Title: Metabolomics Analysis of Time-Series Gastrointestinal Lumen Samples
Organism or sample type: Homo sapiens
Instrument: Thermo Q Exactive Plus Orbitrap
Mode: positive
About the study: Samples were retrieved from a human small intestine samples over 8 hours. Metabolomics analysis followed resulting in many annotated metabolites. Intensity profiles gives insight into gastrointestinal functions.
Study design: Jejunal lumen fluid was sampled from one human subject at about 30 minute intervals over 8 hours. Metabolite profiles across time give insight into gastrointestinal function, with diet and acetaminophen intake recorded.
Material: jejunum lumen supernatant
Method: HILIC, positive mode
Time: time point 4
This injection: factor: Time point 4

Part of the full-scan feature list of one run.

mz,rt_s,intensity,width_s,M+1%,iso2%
341.0441,472,6.0e5,7,-,-
218.1520,472,5.9e5,6,8,-
184.0948,472,5.7e5,7,-,-
306.0759,472,5.2e5,6,-,-
169.1704,472,4.7e5,60,-,-
271.0410,472,4.6e5,6,-,-
770.8529,472,4.4e5,3,-,-
298.0259,472,3.8e5,6,-,-
173.0790,472,3.5e5,11,-,-
75.1000,473,2.0e6,4,-,-
72.0810,473,1.9e6,5,-,-
225.0353,473,9.5e5,7,-,-
104.9926,473,2.6e5,7,-,-
185.1153,473,2.5e5,8,-,-
114.0917,473,8.9e5,12,-,-
205.0130,473,5.0e5,2,-,-
214.0307,473,4.6e5,2,-,-
205.0543,473,3.5e5,7,-,-
241.1165,473,2.5e5,7,-,-
205.0803,474,7.9e5,10,-,-
388.1519,474,6.4e5,6,-,-
118.0654,474,1.9e6,2,-,-
219.1345,474,1.2e6,7,13,-
359.2297,475,3.4e5,3,-,-
115.1233,476,1.8e6,3,-,-
277.0903,476,9.7e5,3,-,-
183.0870,476,8.0e5,8,-,-
477.0193,476,3.9e5,10,-,-
243.1347,476,2.4e5,2,-,-
72.0810,476,2.0e6,2,-,-
88.0759,477,2.2e6,13,-,-
114.0917,477,1.1e6,2,-,-
347.1933,478,4.8e5,3,-,-
259.0933,478,3.4e5,2,-,-
70.0654,478,2.4e6,3,-,-
102.1280,478,1.8e6,7,9,-
77.0388,478,1.4e6,9,-,-
156.1500,478,4.1e5,39,-,-
334.1408,478,2.4e5,3,-,-
261.1454,479,1.7e6,2,12,-
425.2519,479,1.4e6,6,22,-
167.1548,479,1.0e6,75,10,-
100.1123,479,9.3e5,14,-,-
207.0804,479,6.8e5,3,-,-
96.0810,479,5.3e5,50,-,-
347.0957,479,4.6e5,12,-,-
214.0355,479,4.6e5,2,-,-
214.1499,479,4.5e5,2,-,-
399.1484,479,4.2e5,2,-,-
243.1346,479,3.9e5,3,-,-
388.2202,479,3.3e5,2,-,-
830.2629,479,2.6e5,3,34,-
115.1235,479,1.9e6,2,-,-
334.1983,479,5.8e5,3,18,-
75.0936,479,2.7e5,23,-,-
479.1386,479,2.1e6,2,20,-
102.1280,479,1.6e6,5,9,-
145.1703,479,1.4e6,23,9,-
437.1280,479,1.0e6,2,19,-
511.1648,479,7.4e5,3,20,-
295.1298,479,7.0e5,3,14,-
469.2160,479,5.4e5,3,-,-
411.1485,479,5.1e5,2,-,-
98.0967,479,5.0e5,40,-,-
144.1387,479,3.0e5,31,-,-
311.1222,479,2.3e5,2,-,-
437.1642,479,2.2e5,2,-,-
70.0654,480,2.6e6,9,4,-
115.1233,480,2.2e6,3,-,-
182.1658,480,2.0e6,16,-,-
117.1389,480,9.1e5,26,-,-
143.1547,480,6.3e5,76,-,-
83.0606,480,6.1e5,54,-,-
253.1191,480,5.0e5,2,-,-
307.1009,480,3.2e5,2,-,-
223.1085,480,3.0e5,2,-,-
310.1769,480,2.5e5,6,-,-
397.1330,480,2.5e5,3,-,-
212.2127,480,2.3e5,18,-,-
114.0917,480,1.4e6,3,-,-
134.1179,480,7.8e5,12,-,-
233.0640,480,3.4e5,8,-,-
211.2004,480,2.6e5,15,-,-
791.3954,480,2.5e5,2,44,-
349.1117,481,5.2e5,3,17,-
118.1229,481,2.3e5,24,-,-
72.0810,481,1.6e6,2,-,-
320.1825,481,5.4e5,3,-,-
447.2337,481,2.8e5,4,-,-
241.1165,481,2.4e5,2,-,-
185.1847,481,2.2e5,14,-,-
302.1720,482,5.5e5,4,9,-
466.2284,482,5.3e5,2,-,-
312.1539,482,5.2e5,2,-,-
324.1539,482,4.7e5,3,-,-
245.0776,482,3.8e5,2,-,-
568.2928,482,3.6e5,3,33,-
122.0814,482,2.7e5,2,-,-
590.2742,482,2.4e5,2,-,-
116.1073,482,2.4e6,18,-,-
261.1454,482,1.8e6,2,-,-
213.1242,482,1.7e6,5,11,-
83.0606,482,6.8e5,3,-,-
290.1720,482,6.3e5,2,19,-
247.1297,482,4.3e5,2,-,-
552.2677,482,4.1e5,3,-,-
444.2464,482,3.3e5,3,-,-
203.1395,482,2.8e5,2,-,-
217.0825,482,2.3e5,2,-,-
115.1233,483,1.9e6,3,-,-
197.0902,483,7.1e5,4,-,-
209.0903,483,4.0e5,2,-,-
185.1654,483,3.7e5,31,-,-
318.1671,483,3.0e5,3,-,-
294.1458,483,5.7e5,3,14,-
429.2356,483,3.5e5,4,-,-
316.1276,483,3.4e5,3,-,-
184.1814,484,1.7e6,37,-,-
145.1703,484,1.1e6,36,-,-
325.1492,484,4.9e5,3,9,-
373.2819,484,3.2e5,4,-,-
424.2179,484,3.2e5,3,-,-
402.2357,484,2.5e5,3,-,-
210.1972,484,1.5e6,20,-,-
600.3146,484,9.7e5,3,26,-
74.1082,484,4.5e5,2,-,-
112.0953,484,3.5e5,38,-,-
127.0505,484,3.5e5,4,-,-
88.0759,485,2.6e6,7,-,-
175.1082,485,2.5e6,5,7,-
118.0654,485,2.3e6,10,-,-
115.1233,485,1.9e6,12,-,-
335.0958,485,6.7e5,9,13,-
349.1515,485,3.0e5,3,-,-
256.0824,485,6.2e5,2,-,-
226.1194,485,3.9e5,2,-,-
157.1341,485,3.0e5,18,-,-
102.1280,486,1.6e6,11,-,-
339.1648,486,2.9e5,5,-,-
327.0920,486,1.2e6,3,8,-
117.1389,486,8.2e5,12,6,-
283.1296,486,6.5e5,3,12,-
305.1107,486,5.6e5,3,-,-
387.2249,486,3.1e5,3,-,-
351.1649,486,3.0e5,3,-,-
360.1509,486,3.0e5,5,-,-
247.1406,486,2.6e5,2,-,-
100.1123,487,7.4e5,71,-,-
369.1755,487,5.4e5,3,-,-
347.1935,487,3.6e5,3,-,-
388.1825,487,3.3e5,4,14,-
409.2068,487,2.8e5,6,-,-
260.1613,487,1.0e6,3,14,-
282.1432,487,5.7e5,2,-,-
214.0301,487,3.9e5,3,-,-
247.1296,487,3.3e5,3,-,-
276.1563,488,1.6e6,3,11,-
581.2074,488,1.2e6,3,32,10
298.1382,488,8.4e5,3,12,-
258.1094,488,8.1e5,3,-,-
303.1673,488,4.8e5,3,-,-
318.1669,488,3.7e5,3,-,-
603.1895,488,3.4e5,3,-,-
280.0915,488,2.9e5,3,-,-
88.0759,489,2.5e6,4,-,-
320.1825,489,1.8e6,3,12,-
342.1647,489,6.2e5,3,-,-
146.0816,489,4.3e5,3,-,-
265.1225,490,2.1e6,4,10,4
219.1345,490,1.7e6,4,8,-
290.1719,490,1.2e6,2,14,-
405.2354,490,1.2e6,2,20,-
287.1044,490,8.8e5,4,13,-
134.1179,490,7.5e5,21,-,-
312.1539,490,5.5e5,2,-,-
427.2175,490,5.0e5,2,-,-
337.1114,490,4.2e5,3,-,-
479.1384,490,3.9e5,3,-,-
279.1383,490,2.9e5,2,-,-
466.2289,490,2.8e5,3,15,-
83.0606,490,7.2e5,3,-,-
239.1033,490,5.5e5,2,-,-
116.1073,490,1.9e6,2,-,-
114.0917,490,1.1e6,10,-,-
280.1300,490,5.9e5,3,-,-
214.0304,490,5.0e5,3,-,-
214.1442,490,3.7e5,3,-,-
444.2464,490,3.7e5,4,21,-
133.0804,491,2.0e6,2,-,-
677.3304,491,2.9e5,3,-,-
263.1471,492,2.6e6,2,8,-
90.0552,492,1.9e6,2,-,-
269.1848,492,1.2e6,2,-,-
74.0852,492,3.6e5,5,-,-
154.0591,492,1.3e6,3,-,-
157.0780,492,8.9e5,3,-,-
133.0742,492,7.9e5,3,-,-
136.0486,492,5.3e5,3,-,-
244.1414,492,4.7e5,3,-,-
136.0931,492,4.6e5,3,-,-
377.2153,492,4.4e5,2,-,-
380.2342,492,3.5e5,2,-,-
139.0673,492,3.0e5,3,-,-
136.0993,492,2.1e6,3,9,-
465.2832,492,1.6e6,4,28,-
278.1178,492,1.5e6,2,-,-
303.1460,492,7.4e5,6,-,-
658.3790,492,7.3e5,2,28,-
348.1777,492,6.3e5,3,-,-
228.1347,492,4.3e5,3,-,-
229.1187,492,4.3e5,3,-,-
217.1300,492,4.2e5,2,-,-
487.2651,492,3.8e5,4,-,-
775.3976,492,3.5e5,4,38,-
415.2198,492,3.4e5,3,-,-
431.2145,492,3.0e5,4,-,-
138.0443,492,2.7e5,5,-,-
114.0665,492,2.3e5,3,-,-
282.1432,493,1.8e6,2,9,-
116.1073,493,1.8e6,2,-,-
270.1458,493,9.7e5,5,13,-
83.0606,493,6.9e5,3,-,-
680.3608,493,6.4e5,2,38,-
300.0996,493,5.1e5,2,-,-
511.1648,493,4.3e5,3,-,-
342.1564,493,3.5e5,3,-,-
74.1083,493,3.4e5,5,-,-
370.1594,493,2.3e5,2,-,-
383.1911,493,1.6e6,3,20,-
187.1082,493,1.2e6,6,9,-
361.2091,493,1.1e6,3,23,-
205.0688,493,7.4e5,4,9,-
359.2661,493,7.0e5,3,-,-
425.2520,493,4.2e5,3,-,-
283.1296,493,4.1e5,3,-,-
323.0957,493,3.7e5,2,-,-
332.1825,493,3.6e5,4,-,-
320.1254,493,3.2e5,3,-,-
470.3350,493,2.7e5,3,-,-
314.1720,493,2.4e5,5,-,-
72.0810,494,1.5e6,3,-,-
298.1382,494,6.4e5,3,-,-
276.1563,494,6.1e5,4,-,-
424.2179,494,3.5e5,3,-,-
209.0903,494,3.3e5,4,-,-
247.0933,494,9.7e5,3,-,-
134.0815,494,8.8e5,3,-,-
198.0879,494,2.5e5,2,-,-
258.1457,494,2.4e5,6,-,-
485.2344,495,1.4e6,2,18,-
266.1607,495,1.2e6,3,18,-
270.0858,495,5.3e5,3,-,-
310.1388,495,4.5e5,7,-,-
215.1031,495,4.2e5,3,-,-
290.1832,495,3.0e5,3,-,-
276.0939,495,2.6e5,2,-,-
198.0769,495,2.3e5,3,-,-
102.1280,495,1.5e6,3,-,-
286.0840,495,6.0e5,3,-,-
239.1033,495,4.4e5,3,8,-
479.1384,496,1.2e6,2,18,-
264.1020,496,5.8e5,3,-,-
291.1437,496,4.7e5,3,-,-
553.2607,496,3.1e5,5,27,-
636.3007,496,1.0e6,3,37,-
658.2828,496,7.6e5,3,26,-
288.1562,496,4.4e5,6,19,-
281.1140,497,1.8e6,3,12,-
229.1190,497,1.2e6,2,12,-
321.0801,497,7.9e5,3,-,-
214.1447,497,4.9e5,2,-,-
375.1886,497,4.3e5,3,7,-
397.1704,497,2.4e5,2,-,-
161.0925,497,2.3e5,3,-,-
307.1008,497,2.2e5,8,-,-
244.0935,498,6.0e5,3,8,-
214.0341,498,5.9e5,17,-,-
320.1826,498,5.0e5,4,17,-
531.2790,498,3.5e5,3,15,-
74.0852,498,3.1e5,7,-,-
303.0960,498,2.6e5,3,-,-
381.1777,499,3.6e5,3,21,-
263.0746,499,2.4e6,3,9,-
367.1985,499,3.4e5,5,11,-
523.2501,499,2.6e5,3,-,-
88.0759,500,2.4e6,6,-,-
72.0810,500,1.5e6,5,-,-
279.1018,500,2.8e5,3,-,-
258.1344,500,2.3e5,6,-,-
118.0616,500,9.3e5,3,-,-
276.1563,500,7.4e5,3,12,-
547.3254,500,3.2e5,9,31,-
298.1381,500,3.2e5,3,-,-
189.1239,500,3.0e5,3,-,-
77.0388,501,1.6e6,23,-,-
456.3192,501,7.8e5,5,29,-
214.1480,501,6.2e5,23,10,-
306.1669,501,4.3e5,3,-,-
237.0911,501,3.7e5,3,-,-
391.1624,501,2.4e5,2,-,-
83.0606,501,1.1e6,24,-,-
246.1456,502,1.4e6,3,11,-
362.1932,502,6.1e5,3,-,-
102.0552,502,4.7e5,1,-,-
335.0958,502,1.5e6,5,9,-
266.1607,502,6.8e5,3,7,-
375.1885,502,4.9e5,4,-,-
206.1029,502,4.2e5,3,-,-
268.1276,502,3.9e5,3,-,-
467.2990,502,2.5e5,3,-,-
175.1082,502,2.3e5,3,-,-
466.2284,502,2.3e5,3,-,-
382.2459,503,5.7e5,3,29,-
397.1707,503,5.4e5,4,19,-
164.0298,503,5.0e5,4,-,-
342.1668,503,4.2e5,5,17,-
162.0765,503,3.9e5,15,-,-
319.0645,503,3.5e5,2,-,-
463.1813,503,3.3e5,2,-,-
302.1720,503,3.1e5,11,-,-
280.1398,503,2.9e5,11,-,-
72.0811,503,1.4e6,2,-,-
102.0552,503,1.2e6,2,4,-
74.0603,503,8.5e5,3,-,-
161.0925,503,7.3e5,3,-,-
294.1459,503,3.5e5,2,-,-
144.0659,503,3.0e5,3,-,-
102.1280,504,1.5e6,8,-,-
203.1143,504,8.0e5,3,-,-
79.0916,504,5.1e5,3,-,-
107.0866,504,4.6e5,3,-,-
124.0910,504,2.3e5,3,-,-
88.0759,504,2.3e6,1,-,-
310.1406,504,1.5e6,3,19,-
332.1228,504,4.3e5,3,-,-
112.0872,504,3.9e5,4,-,-
244.1300,505,1.1e6,3,-,-
270.1459,505,4.4e5,4,11,-
340.1510,505,3.6e5,4,-,-
362.1333,505,3.4e5,3,-,-
486.1972,505,2.9e5,6,17,-
343.1984,505,2.7e5,7,-,-
269.1140,505,2.5e6,3,13,-
88.0759,505,2.5e6,2,-,-
247.1296,505,1.4e6,3,13,-
291.0959,505,1.1e6,3,12,-
102.0553,505,7.2e5,3,-,-
369.1756,505,5.1e5,4,-,-
288.1563,506,7.2e5,3,7,-
464.2154,506,6.3e5,6,21,-
214.0307,506,5.2e5,4,-,-
347.1936,506,4.1e5,5,-,-
430.1710,506,3.1e5,2,-,-
148.0431,506,2.4e5,3,-,-
120.0659,506,1.8e6,3,-,-
122.0967,506,8.0e5,35,-,-
317.1830,506,2.4e5,3,-,-
102.1280,507,1.5e6,6,-,-
510.2547,507,7.1e5,3,24,-
488.2728,507,5.7e5,3,-,-
214.1456,507,5.1e5,6,-,-
320.1614,507,2.8e5,3,-,-
445.1711,507,2.6e5,5,-,-
423.1887,507,3.7e5,6,13,-
465.1990,507,3.5e5,3,-,-
444.2465,507,2.4e5,3,17,-
212.0749,507,2.4e5,21,-,-
183.0746,508,7.1e5,3,-,-
262.1407,508,4.5e5,3,18,-
439.2677,508,4.2e5,3,22,-
284.1226,508,4.1e5,3,-,-
319.0670,508,3.8e5,2,-,-
341.0488,508,3.1e5,3,-,-
214.0346,508,5.6e5,2,-,-
311.1249,508,4.9e5,4,-,-
214.1498,508,4.3e5,3,-,-
596.3312,508,3.5e5,4,52,-
297.1092,508,2.7e5,3,-,-
74.0853,508,2.3e5,3,-,-
88.0760,509,2.4e6,3,-,-
296.1251,509,6.5e5,3,16,-
232.1299,509,5.1e5,3,-,-
318.1071,509,4.5e5,3,-,-
469.2784,509,3.4e5,3,33,-
412.1815,509,2.4e5,4,-,-
205.1190,509,2.2e6,3,9,-
276.1563,509,1.0e6,4,15,-
298.1383,509,5.1e5,4,-,-
118.0654,509,2.5e6,26,-,-
306.1669,509,1.2e6,3,14,-
300.1087,509,6.2e5,3,11,-
328.1490,509,4.9e5,3,-,-
265.1225,509,4.7e5,3,-,-
214.0306,509,4.0e5,2,-,-
390.1988,509,3.9e5,3,22,-
304.1512,509,2.5e5,8,-,-
294.1127,509,2.4e5,3,-,-
367.1223,510,2.3e6,3,14,3
76.0395,510,5.9e5,1,-,-
360.1872,510,4.6e5,4,-,-
